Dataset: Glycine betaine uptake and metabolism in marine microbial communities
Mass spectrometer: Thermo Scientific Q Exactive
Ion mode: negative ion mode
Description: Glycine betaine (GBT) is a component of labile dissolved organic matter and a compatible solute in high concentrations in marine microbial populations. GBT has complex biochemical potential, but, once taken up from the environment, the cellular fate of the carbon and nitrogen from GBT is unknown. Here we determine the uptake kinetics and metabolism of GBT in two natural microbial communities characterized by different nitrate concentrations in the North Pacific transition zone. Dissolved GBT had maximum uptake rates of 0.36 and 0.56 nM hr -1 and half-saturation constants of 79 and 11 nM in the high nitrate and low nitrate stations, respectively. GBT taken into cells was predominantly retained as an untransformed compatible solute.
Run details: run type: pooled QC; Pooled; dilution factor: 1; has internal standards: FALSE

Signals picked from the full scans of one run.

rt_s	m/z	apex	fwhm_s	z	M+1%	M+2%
1265	128.034	1.2e5	9	-	-	-
1265	151.050	1.2e5	12	-	-	-
1265	108.056	1.2e5	8	-	-	-
1265	110.024	1.1e5	8	-	-	-
1265	154.061	1.0e5	11	-	-	-
1266	256.911	1.7e5	12	-	-	-
1266	188.954	1.2e5	20	-	-	-
1267	120.056	5.8e5	11	-	-	-
1267	186.078	3.2e5	15	-	-	-
1267	216.089	2.0e5	39	-	-	-
1267	268.919	1.6e5	4	-	-	-
1267	178.062	1.5e5	8	-	-	-
1267	184.062	1.4e5	8	-	-	-
1268	60.870	5.6e5	6	-	-	-
1268	61.036	3.5e5	26	-	-	-
1269	60.977	1.5e5	13	-	-	-
1269	174.973	8.7e4	6	-	-	-
1269	257.921	1.5e5	10	-	-	-
1269	277.918	9.4e4	6	-	-	-
1270	304.921	1.1e5	7	-	-	-
1271	134.981	1.1e5	10	-	-	-
1271	80.011	1.1e5	12	-	-	-
1271	105.935	1.0e5	10	-	-	-
1272	146.071	2.2e5	23	-	-	-
1272	198.078	1.7e5	54	-	-	-
1272	201.078	1.5e5	25	-	-	-
1272	150.030	1.4e5	8	-	-	-
1272	203.093	1.1e5	7	-	-	-
1273	248.922	1.8e5	33	-	-	-
1274	265.910	1.8e5	53	-	-	-
1275	173.046	2.1e5	17	-	-	-
1275	129.055	7.3e4	6	-	-	-
1277	60.967	8.3e5	4	-	-	-
1279	114.935	1.1e5	10	-	-	-
1280	133.984	1.0e5	7	-	-	-
1281	60.870	5.2e5	6	-	-	-
1281	134.981	1.5e5	11	-	-	-
1281	162.959	1.1e5	11	-	-	-
1282	61.027	2.6e5	16	-	-	-
1284	175.062	5.0e5	14	-	-	-
1284	201.078	2.8e5	4	-	-	-
1284	174.067	2.7e5	9	-	-	-
1284	89.013	2.2e5	9	-	-	-
1284	141.000	1.2e5	13	-	-	-
1284	133.059	1.0e5	9	-	-	-
1284	225.089	9.7e4	8	-	-	-
1285	249.970	1.3e5	25	-	-	-
1285	80.916	7.0e4	7	-	-	-
1286	146.071	1.8e5	10	-	-	-
1286	173.083	1.7e5	8	-	-	-
1286	200.094	7.7e4	6	-	-	-
1287	120.056	5.6e5	14	-	-	-
1287	165.019	1.4e5	10	-	-	-
1287	165.077	1.0e5	4	-	-	-
1288	147.067	2.9e5	10	-	-	-
1288	61.004	1.8e5	6	-	-	-
1288	60.870	5.8e5	8	-	-	-
1288	61.036	2.9e5	6	-	-	-
1289	190.073	2.0e5	10	-	-	-
1289	160.062	1.5e5	10	-	-	-
1289	304.920	1.3e5	9	-	-	-
1290	60.978	2.1e5	8	-	-	-
1293	192.052	8.6e4	4	-	-	-
